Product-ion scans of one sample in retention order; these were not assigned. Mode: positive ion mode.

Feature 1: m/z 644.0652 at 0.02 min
{"mzs": [351.898,362.861,367.026,429.834,440.793,442.742,452.083,456.009,468.854,485.956,505.994,506.853,523.857,538.055,602.082,603.082,612.182,644.066], "intensities": [51,52,45,37,46,42,37,48,48,39,44,38,40,67,164,38,42,999]}

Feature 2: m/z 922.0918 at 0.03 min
{"mzs": [177.079,499.796,577.865,619.923,622.078,644.073,705.068,719.759,722.783,744.035,780.474,922.082], "intensities": [78,54,54,60,153,82,66,55,53,73,70,999]}

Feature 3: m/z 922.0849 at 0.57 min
{"mzs": [609.252,622.089,775.347,796.564,809.933,922.082], "intensities": [60,135,58,54,71,999]}

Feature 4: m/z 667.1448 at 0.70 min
{"mzs": [112.057,126.041,252.947,297.923,309.973,333.988,351.965,368.823,369.123,388.011,396.047,399.029,410.829,435.902,459.752,478.032,517.796,533.044,540.062,622.081,623.092,624.083,646.275], "intensities": [41,36,33,30,29,36,31,29,29,43,36,41,36,30,30,46,35,29,127,999,216,54,36]}

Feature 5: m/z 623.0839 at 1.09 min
{"mzs": [106.957,190.929,226.969,227.946,242.950,258.923,287.972,289.966,309.973,311.974,329.993,331.977,332.965,349.998,351.991,352.978,353.978,394.004,395.996,412.013,414.013,416.005,417.005,456.026,457.028,458.024,476.035,477.033,478.030,540.052,541.051,558.065,623.084], "intensities": [46,37,60,49,100,60,39,106,51,54,38,95,48,36,62,35,60,196,37,43,122,91,34,203,36,73,210,43,259,744,117,263,999]}

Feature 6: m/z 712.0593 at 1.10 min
{"mzs": [106.956,122.936,190.924,192.929,208.928,216.938,226.969,235.964,236.932,242.948,258.924,260.918,274.897,274.963,286.968,288.953,291.951,294.973,301.975,304.913,306.910,322.909,326.912,362.960,372.896,378.927,394.908,430.951,437.228,446.921,462.902,466.877,514.918,622.069,644.065,645.067], "intensities": [237,295,156,108,83,85,389,79,236,714,192,257,210,91,145,138,87,75,81,339,83,104,173,117,89,269,135,180,98,121,123,96,76,104,999,153]}

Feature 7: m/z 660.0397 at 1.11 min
{"mzs": [96.934,106.960,122.935,124.930,158.975,174.951,176.951,190.928,192.929,206.903,226.970,236.922,242.945,244.946,250.887,255.070,258.920,260.932,273.973,274.901,276.893,290.964,304.926,310.937,320.887,320.934,323.912,362.952,378.937,394.914,410.870,430.936,446.917,462.905,488.187,610.059], "intensities": [46,241,499,177,134,127,76,279,67,54,575,60,999,101,49,65,403,102,63,85,146,45,134,61,175,71,48,81,217,136,47,83,116,82,53,46]}

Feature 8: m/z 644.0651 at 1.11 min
{"mzs": [106.961,122.935,124.933,158.978,162.064,174.956,190.927,191.094,206.904,220.945,226.972,236.923,237.087,238.924,242.915,242.944,244.946,258.921,259.931,274.891,288.937,290.936,304.920,306.915,310.938,327.103,343.884,362.956,378.934,394.899,396.912,407.117,426.860,446.922,492.923,644.068], "intensities": [62,336,27,101,28,104,70,36,111,50,131,31,27,55,26,332,58,229,35,58,72,39,104,32,49,31,29,41,33,41,33,29,33,29,40,999]}

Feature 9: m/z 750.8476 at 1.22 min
{"mzs": [106.960,122.936,124.934,174.954,190.927,192.926,206.902,226.970,242.946,244.950,258.921,259.924,260.922,274.896,276.894,310.935,326.914,342.886,378.932,394.907,396.908,410.882,412.883,446.927,462.901,464.903,478.870,530.901], "intensities": [73,446,77,86,206,27,88,71,522,40,999,37,126,245,70,39,96,35,146,220,24,76,34,70,65,23,31,21]}

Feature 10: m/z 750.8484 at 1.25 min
{"mzs": [106.960,122.935,124.933,174.953,190.928,192.929,206.906,208.906,226.970,242.946,244.945,258.922,259.927,260.921,274.897,276.895,310.942,326.911,342.889,378.932,394.906,396.905,410.882,446.925,462.901,478.876,530.897], "intensities": [39,359,66,57,186,54,51,28,37,543,37,999,39,141,231,88,46,104,62,97,198,23,59,59,80,34,22]}

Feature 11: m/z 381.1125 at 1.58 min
{"mzs": [96.053,97.040,110.083,115.055,122.073,127.053,129.115,132.076,154.106,156.089,158.107,160.069,164.056,170.094,174.985,175.134,180.087,181.113,185.076,185.106,200.155,203.070,203.120,204.072,221.131,226.096,227.120,228.134,235.109,243.148,251.082,251.122,297.135,298.134,304.187,365.151], "intensities": [86,61,59,56,55,52,59,91,51,158,80,55,51,76,54,132,86,118,79,86,102,999,55,148,86,52,71,52,73,67,53,80,125,127,77,54]}

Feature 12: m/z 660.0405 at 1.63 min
{"mzs": [129.072,129.119,145.059,171.090,189.101,190.104,191.080,199.083,200.124,201.125,203.064,230.094,241.141,256.117,258.170,289.093,299.092,300.150,302.165,306.174,317.093,317.179,318.154,319.154,365.205,370.086,387.132,406.130,426.213,458.273,463.152,470.223,488.305,491.259,514.125,591.282], "intensities": [57,70,63,69,999,227,250,58,75,58,62,58,61,59,61,52,71,74,73,90,53,123,53,86,58,74,58,52,63,57,52,53,66,71,58,54]}

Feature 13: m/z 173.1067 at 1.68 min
{"mzs": [98.067,98.103,99.097,109.074,110.020,111.053,112.084,113.070,116.081,117.006,117.084,127.076,128.086,130.076,130.098,143.020,171.026,171.084,173.109], "intensities": [93,47,53,31,27,37,78,30,999,38,194,31,33,40,57,33,45,31,195]}

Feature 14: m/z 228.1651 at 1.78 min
{"mzs": [96.086,98.068,99.065,112.100,113.087,114.100,115.057,124.023,124.087,125.086,127.064,127.094,132.957,140.082,140.127,141.080,141.113,141.145,142.114,143.085,146.946,153.154,169.111,170.113,171.089,180.088,183.091,183.925,186.140,194.953,195.091,196.082,198.101,211.086,211.142,228.169], "intensities": [76,236,214,67,37,43,39,61,58,88,52,37,58,39,44,127,827,43,182,36,37,39,999,177,37,38,55,36,41,70,40,116,42,34,53,76]}

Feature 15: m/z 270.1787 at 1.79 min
{"mzs": [98.073,99.069,110.063,110.080,120.091,126.099,136.013,141.078,149.117,151.104,153.084,164.133,165.091,165.115,166.115,174.128,179.935,180.134,182.145,183.127,184.080,184.126,192.125,193.127,195.087,208.081,210.142,211.124,212.128,225.156,228.152,236.121,245.068,248.126,253.148,270.179], "intensities": [44,42,37,68,96,24,23,154,25,29,58,26,27,222,31,25,23,29,54,272,23,47,50,25,31,24,391,999,168,32,37,32,24,29,45,239]}

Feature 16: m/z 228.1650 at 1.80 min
{"mzs": [98.068,99.065,121.124,124.085,141.080,141.114,142.075,142.120,148.942,150.065,153.965,160.047,167.927,169.110,170.112,180.091,182.102,184.964,186.958,194.962,196.076,201.960,202.980,204.959,226.165,228.163], "intensities": [212,91,70,122,278,597,54,122,80,53,74,57,51,999,258,67,62,130,57,58,81,59,127,51,57,267]}

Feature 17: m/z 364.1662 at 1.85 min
{"mzs": [105.075,122.067,126.066,130.059,130.102,141.081,144.078,148.074,154.065,155.097,157.067,159.091,168.084,170.067,171.088,172.073,181.071,185.073,185.105,186.110,189.102,193.112,193.137,198.100,213.107,217.100,218.103,231.122,233.140,235.088,236.112,241.101,259.116,260.107,291.147,344.176], "intensities": [116,126,600,102,126,269,419,215,395,160,88,316,103,108,412,148,100,108,245,114,999,92,89,90,105,325,100,148,100,91,131,318,278,93,109,114]}

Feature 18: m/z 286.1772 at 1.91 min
{"mzs": [96.055,107.097,110.084,114.111,115.097,123.102,125.097,127.096,131.107,137.115,139.058,146.076,155.095,158.111,159.090,168.070,170.060,175.079,175.132,179.089,181.114,181.149,181.198,209.111,210.115,213.107,221.123,227.063,227.117,240.163,251.154,257.071,265.921,268.225,269.146,286.175], "intensities": [95,75,65,90,93,57,90,76,65,66,228,59,67,78,67,62,103,76,91,83,999,110,65,599,104,79,97,66,377,64,79,77,75,83,60,300]}

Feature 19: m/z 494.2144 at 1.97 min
{"mzs": [102.063,103.070,105.075,126.065,129.077,130.061,139.057,143.092,144.078,145.074,154.063,157.075,163.081,171.091,175.087,185.074,187.087,189.102,190.110,199.088,200.096,203.086,214.100,217.098,227.082,243.094,250.105,251.079,260.109,261.102,270.172,278.118,296.114,314.128,332.138,407.179], "intensities": [95,69,68,287,228,137,84,66,193,67,404,390,361,615,681,88,538,805,69,88,89,999,105,655,94,100,74,94,397,79,111,415,119,102,160,117]}

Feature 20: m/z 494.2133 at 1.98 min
{"mzs": [102.064,129.078,130.063,154.064,157.074,163.087,171.091,172.075,175.087,176.092,187.086,188.096,189.105,201.091,203.083,204.084,212.169,217.100,227.084,242.103,243.079,245.095,260.110,261.112,268.118,269.097,278.124,286.131,287.044,296.116,314.115,325.151,326.128,338.004,371.159,389.166], "intensities": [86,138,113,87,387,250,437,71,649,82,385,93,999,69,821,144,78,518,193,114,144,220,368,94,140,107,253,92,72,125,156,201,72,84,94,153]}

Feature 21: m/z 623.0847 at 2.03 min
{"mzs": [126.002,269.960,287.972,289.968,290.953,291.965,309.974,329.987,331.983,333.976,349.989,351.990,353.984,373.993,394.004,396.001,412.019,414.009,416.008,456.025,458.020,476.032,478.029,479.032,540.051,541.052,558.064,559.064,623.084], "intensities": [42,43,42,54,40,37,46,38,124,36,35,110,48,49,238,54,41,159,159,196,71,213,406,54,932,120,349,38,999]}

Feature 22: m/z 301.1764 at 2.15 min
{"mzs": [112.094,126.068,127.098,128.083,128.100,129.122,136.035,138.072,140.105,141.114,147.091,153.010,155.093,156.094,169.112,170.111,181.022,203.126,214.145,215.157,217.130,218.952,220.074,222.132,226.146,227.141,243.020,244.149,245.174,253.140,254.142,254.988,269.131,269.164,283.158,301.173], "intensities": [69,34,999,77,142,32,40,42,40,163,40,49,677,93,94,33,40,33,31,43,31,39,35,40,45,51,37,300,40,38,42,35,38,31,32,52]}

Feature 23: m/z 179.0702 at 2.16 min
{"mzs": [96.053,97.037,99.054,110.081,112.087,114.066,115.073,125.036,133.967,134.081,135.082,136.063,148.980,165.151], "intensities": [783,659,95,93,68,999,78,194,79,398,54,64,84,84]}

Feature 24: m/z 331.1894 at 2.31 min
{"mzs": [105.042,115.107,116.103,127.097,128.108,141.078,147.091,149.070,155.092,157.074,159.090,170.053,170.152,171.092,173.099,177.104,185.110,187.088,197.145,203.117,204.121,211.128,228.154,229.111,229.162,232.152,242.132,245.135,250.074,252.127,256.154,270.136,274.160,313.172,329.212,331.192], "intensities": [128,102,82,999,75,137,81,185,213,70,233,82,91,120,76,82,140,297,113,109,144,94,75,82,81,104,80,88,70,77,147,92,209,75,158,121]}

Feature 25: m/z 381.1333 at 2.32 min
{"mzs": [98.032,110.081,129.114,139.101,143.106,152.084,152.100,152.118,156.090,161.041,162.082,165.086,166.064,172.094,181.075,186.115,187.103,209.111,210.102,216.150,219.068,220.067,220.090,252.148,284.167,297.170,302.130,310.122,315.179,328.973,331.190,335.119,335.181,336.131,337.146,381.129], "intensities": [35,87,27,38,32,26,28,33,30,29,31,26,28,26,29,26,31,30,40,24,592,30,26,36,32,76,42,27,33,31,25,88,30,25,28,999]}

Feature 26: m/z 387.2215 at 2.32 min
{"mzs": [99.067,102.064,127.101,129.073,129.112,130.095,132.080,141.123,145.068,147.086,147.126,158.104,167.095,167.133,169.071,170.126,181.042,186.111,195.090,197.065,197.143,209.104,213.105,215.157,241.102,244.117,244.147,251.170,258.157,275.931,286.157,308.192,323.981,352.189,369.197,387.222], "intensities": [119,255,85,117,284,333,83,79,93,120,206,122,86,96,100,94,92,89,323,79,94,97,262,196,138,87,176,79,125,88,93,89,87,87,93,999]}

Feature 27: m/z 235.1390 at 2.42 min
{"mzs": [97.075,98.068,99.071,102.959,110.080,111.083,121.050,125.078,132.023,135.007,135.958,138.084,145.032,146.029,148.021,150.091,154.091,161.101,162.117,163.125,166.079,166.967,172.054,174.039,177.015,184.976,191.120,202.108,204.982,207.140,208.136,217.135,218.133,233.026,233.116,235.139], "intensities": [42,55,46,56,582,57,100,55,59,50,55,48,40,47,43,40,93,51,337,56,89,45,46,41,42,59,46,44,50,134,52,59,47,45,47,999]}

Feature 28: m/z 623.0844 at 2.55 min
{"mzs": [245.958,269.961,289.967,290.951,291.964,329.988,331.980,351.990,353.986,373.996,394.004,395.998,414.011,416.008,456.025,458.021,476.032,478.028,479.027,540.051,541.057,558.065,623.083], "intensities": [42,55,60,49,40,37,94,71,39,55,190,47,104,132,186,44,216,339,56,971,113,290,999]}

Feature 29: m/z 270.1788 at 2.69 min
{"mzs": [141.078,165.115,183.128,210.144,211.125,212.127,253.154,270.179], "intensities": [100,104,105,36,999,115,22,172]}

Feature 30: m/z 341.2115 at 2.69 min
{"mzs": [95.069,111.066,112.097,115.097,125.119,126.065,127.097,129.077,130.063,130.116,137.112,143.092,147.091,153.081,171.090,175.099,175.163,181.105,195.086,198.135,205.118,215.148,220.164,226.140,227.120,244.026,244.150,245.165,256.159,273.001,282.080,289.153,295.230,324.174,326.159,341.213], "intensities": [115,84,69,119,112,261,167,81,368,79,89,135,904,95,231,70,69,71,109,80,86,73,87,107,193,87,999,78,70,75,73,68,73,112,69,159]}

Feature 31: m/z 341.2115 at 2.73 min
{"mzs": [100.051,101.089,101.118,107.072,109.091,126.082,130.062,140.079,141.110,147.089,153.077,157.092,171.087,175.138,183.138,189.033,189.117,190.109,194.972,195.129,197.115,200.155,207.048,209.112,216.152,224.169,227.123,234.142,244.147,245.153,255.126,285.202,296.033,296.100,313.165,341.213], "intensities": [61,62,73,61,54,62,113,69,78,316,122,64,297,55,132,60,77,59,56,125,58,63,68,109,56,90,121,55,999,217,58,66,58,65,56,266]}

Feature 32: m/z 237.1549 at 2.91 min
{"mzs": [98.105,110.081,111.082,120.086,129.113,130.088,132.112,136.057,138.082,141.080,148.071,162.109,164.134,166.053,166.077,166.962,168.087,174.916,176.136,185.028,192.130,207.144,209.152,211.134,214.141,221.136,221.177,228.913,235.137,237.153], "intensities": [78,999,76,65,48,46,48,71,60,43,44,51,222,62,90,82,49,46,61,53,68,46,173,111,49,46,59,46,100,103]}

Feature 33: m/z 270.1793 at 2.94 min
{"mzs": [98.066,110.080,111.069,112.094,136.089,140.083,141.079,142.086,145.916,159.124,164.144,165.116,165.153,169.147,180.135,183.128,192.125,206.093,209.111,210.145,211.125,212.127,212.159,220.948,223.184,226.067,228.115,233.157,236.136,237.042,242.128,244.077,252.167,270.179], "intensities": [30,55,27,34,33,24,130,41,26,23,35,110,21,38,22,196,23,24,30,56,999,146,26,22,29,26,25,29,25,20,21,41,21,202]}

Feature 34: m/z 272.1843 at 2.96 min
{"mzs": [110.110,120.091,125.118,127.096,129.115,130.104,131.101,133.117,135.862,141.079,148.088,164.128,165.119,167.080,169.150,175.006,175.055,175.128,176.091,183.128,184.969,185.966,193.115,194.104,197.147,209.055,209.147,210.143,211.125,212.126,212.920,213.153,215.129,240.987,259.008,270.174], "intensities": [30,30,31,64,32,41,38,30,38,74,65,40,98,38,198,34,42,30,32,160,43,32,102,48,33,38,41,30,999,68,35,58,30,31,35,136]}

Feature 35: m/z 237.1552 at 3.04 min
{"mzs": [95.069,110.081,111.064,121.093,127.098,136.062,136.966,137.083,146.074,147.128,149.095,149.120,162.111,164.112,164.133,165.139,166.079,171.054,173.972,174.992,175.138,178.019,182.878,192.095,192.131,209.156,212.980,215.105,219.145,220.991,235.138,237.156], "intensities": [67,999,76,48,71,47,79,46,40,53,47,59,55,41,368,72,124,80,50,53,72,58,53,71,45,101,69,49,56,38,78,275]}

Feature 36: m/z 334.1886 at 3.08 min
{"mzs": [97.081,103.069,114.100,115.103,124.087,129.075,130.057,140.089,142.095,144.073,145.079,148.074,150.074,153.063,157.179,158.066,159.127,160.128,172.072,185.107,187.118,197.043,197.073,209.130,211.130,217.016,217.140,223.029,247.151,253.049,255.120,257.182,270.159,272.173,287.017,304.014], "intensities": [42,54,169,55,36,37,119,44,38,82,40,87,35,52,36,35,999,137,36,81,40,36,46,57,36,78,52,59,124,36,51,38,38,37,37,35]}

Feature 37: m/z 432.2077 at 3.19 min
{"mzs": [112.058,112.088,117.077,128.078,141.114,145.073,157.116,167.095,173.068,175.135,179.134,180.088,181.941,182.118,189.101,190.105,199.124,223.141,227.073,229.103,240.141,241.147,244.115,254.070,268.168,276.152,286.146,301.141,302.170,305.052,346.897,356.174,369.213,370.186,387.230,395.228], "intensities": [61,61,50,99,162,207,55,54,317,51,51,52,54,52,999,81,62,75,57,56,54,52,73,55,101,51,65,57,51,51,52,54,57,52,114,51]}

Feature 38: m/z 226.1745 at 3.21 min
{"mzs": [101.025,105.044,112.083,121.089,125.082,126.068,126.084,136.129,137.070,140.103,140.150,148.948,153.075,154.086,155.086,162.940,166.112,166.959,167.099,181.152,182.152,186.952,190.116,192.115,194.957,202.974,204.960,209.146,210.151,211.153,212.971,215.136,226.178], "intensities": [26,21,53,38,644,28,63,40,24,23,20,29,46,365,20,22,20,40,20,183,43,22,21,25,25,23,27,999,130,28,89,22,86]}

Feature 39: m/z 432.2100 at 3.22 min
{"mzs": [98.995,102.102,112.056,127.136,143.095,145.075,152.096,157.148,166.111,173.069,183.141,189.102,190.105,199.088,211.126,213.033,214.145,216.119,224.139,230.135,231.116,240.154,254.141,260.149,268.168,277.155,284.161,284.721,285.171,302.174,308.184,369.184,369.210,370.210,387.233,430.209], "intensities": [37,43,39,41,49,142,36,32,40,258,65,999,127,85,31,45,31,36,33,62,50,49,53,66,31,33,34,32,34,39,31,40,84,55,77,34]}

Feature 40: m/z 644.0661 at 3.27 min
{"mzs": [112.014,112.060,113.056,145.070,178.075,187.091,189.103,213.009,214.124,226.179,235.142,258.120,261.115,263.970,280.160,306.183,321.065,324.087,325.084,326.803,328.146,335.208,414.106,438.886,439.269,444.208,545.284,644.069], "intensities": [26,999,25,33,22,23,33,23,24,29,27,24,25,26,23,26,28,245,28,21,37,87,22,27,34,23,26,145]}

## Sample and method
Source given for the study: Colostethus panamansis
Mass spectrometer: maXis
Medium: R2A broth
Extract: ethyl acetate
Setting: ventral skin
Title: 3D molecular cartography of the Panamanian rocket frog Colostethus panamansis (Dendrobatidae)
